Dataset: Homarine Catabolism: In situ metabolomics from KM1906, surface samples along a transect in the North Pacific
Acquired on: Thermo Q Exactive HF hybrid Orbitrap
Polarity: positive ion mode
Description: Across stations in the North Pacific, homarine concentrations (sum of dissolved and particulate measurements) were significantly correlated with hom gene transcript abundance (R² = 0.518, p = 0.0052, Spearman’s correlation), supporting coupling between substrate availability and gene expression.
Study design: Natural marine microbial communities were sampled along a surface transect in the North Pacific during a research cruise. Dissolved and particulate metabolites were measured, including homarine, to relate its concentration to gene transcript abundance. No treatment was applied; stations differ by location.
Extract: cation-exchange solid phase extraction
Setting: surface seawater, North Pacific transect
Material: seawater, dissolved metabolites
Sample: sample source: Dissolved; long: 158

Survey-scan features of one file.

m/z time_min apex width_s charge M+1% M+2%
254.824 9.73 3.2e4 23 - - -
148.039 9.73 2.0e4 38 - - -
376.898 9.74 1.7e4 24 - - -
98.919 9.74 1.7e4 27 - - -
98.061 9.74 1.6e4 11 - - -
112.095 9.76 2.4e4 67 - - -
136.062 9.76 1.9e4 89 - - -
278.893 9.78 2.3e4 12 - - -
198.918 9.78 1.7e4 15 - - -
256.264 9.79 5.7e4 264 - - -
276.895 9.79 4.3e4 13 - - -
136.047 9.79 3.3e4 11 - - -
187.144 9.79 2.9e4 22 - - -
336.862 9.79 2.8e4 11 - - -
155.950 9.79 2.6e4 12 - - -
311.905 9.79 2.5e4 20 - - -
196.976 9.79 1.9e4 16 - - -
151.097 9.79 1.8e4 31 - - -
283.129 9.79 1.8e4 16 - - -
146.093 9.79 1.5e4 6 - - -
312.872 9.79 1.5e4 7 - - -
289.176 9.81 2.0e4 67 - - -
552.872 9.81 1.8e4 47 - - -
476.857 9.81 1.6e4 8 - - -
332.186 9.81 1.6e4 22 - - -
200.201 9.81 1.6e4 12 - - -
187.127 9.82 1.8e4 35 - - -
160.023 9.82 1.8e4 37 - - -
479.865 9.82 1.6e4 8 - - -
106.075 9.82 1.6e4 25 - - -
226.211 9.82 1.5e4 11 - - -
255.021 9.84 2.4e4 12 - - -
158.986 9.84 2.2e4 28 - - -
142.004 9.84 1.8e4 47 - - -
355.935 9.84 1.7e4 38 - - -
125.082 9.84 1.6e4 74 - - -
128.107 9.84 1.5e4 36 - - -
134.081 9.85 5.9e4 18 - - -
353.936 9.85 3.6e4 14 - - -
146.118 9.85 3.3e4 21 - - -
414.839 9.85 2.3e4 9 - - -
227.605 9.85 1.8e4 7 - - -
220.888 9.85 1.8e4 7 - - -
221.922 9.85 1.7e4 12 - - -
120.941 9.87 2.2e4 11 - - -
186.912 9.87 1.7e4 7 - - -
357.099 9.87 1.5e4 26 - - -
148.097 9.89 1.9e4 36 - - -
251.223 9.89 1.7e4 6 - - -
261.121 9.90 3.7e4 159 - - -
178.108 9.90 3.6e4 25 - - -
140.082 9.90 2.4e4 55 - - -
124.041 9.90 2.4e4 22 - - -
227.608 9.90 2.0e4 82 - - -
188.948 9.90 1.6e4 23 - - -
141.114 9.92 6.1e4 159 - - -
107.967 9.92 3.4e4 113 - - -
145.097 9.92 1.8e4 57 - - -
201.087 9.92 1.6e4 14 - - -
162.053 9.93 4.7e4 14 - - -
397.916 9.93 2.1e4 14 - - -
290.035 9.93 2.0e4 65 - - -
295.129 9.93 1.5e4 11 - - -
130.134 9.95 1.9e4 18 - - -
97.065 9.95 1.7e4 21 - - -
354.940 9.95 1.5e4 7 - - -
473.898 9.95 1.5e4 17 - - -
210.930 9.97 1.8e4 32 - - -
556.843 9.97 1.7e4 13 - - -
430.025 9.97 1.6e4 16 - - -
157.170 9.97 1.6e4 10 - - -
475.894 9.97 1.6e4 15 - - -
319.930 9.97 1.5e4 19 - - -
96.056 9.98 4.8e4 18 - - -
166.975 9.98 2.9e4 52 - - -
86.097 9.98 2.8e4 23 - - -
144.081 9.98 1.7e4 10 - - -
85.052 10.00 4.1e4 15 - - -
212.033 10.00 4.0e4 50 - - -
256.059 10.00 3.4e4 42 - - -
123.056 10.00 2.9e4 29 - - -
222.950 10.00 2.1e4 49 - - -
70.041 10.00 1.7e4 15 - - -
122.082 10.00 1.5e4 18 - - -
184.035 10.01 7.0e4 13 - - -
236.073 10.01 5.9e4 304 - - -
206.017 10.01 3.7e4 12 - - -
102.067 10.01 1.9e4 65 - - -
102.055 10.01 1.8e4 11 - - -
202.180 10.01 1.7e4 115 - - -
229.118 10.01 1.6e4 42 - - -
141.984 10.01 1.6e4 34 - - -
106.053 10.01 1.5e4 11 - - -
212.986 10.03 1.9e4 9 - - -
224.071 10.03 1.7e4 74 - - -
68.050 10.03 1.7e4 19 - - -
97.051 10.03 1.7e4 18 - - -
160.133 10.03 1.5e4 17 - - -
332.186 10.03 1.5e4 7 - - -
291.069 10.04 3.1e4 45 - - -
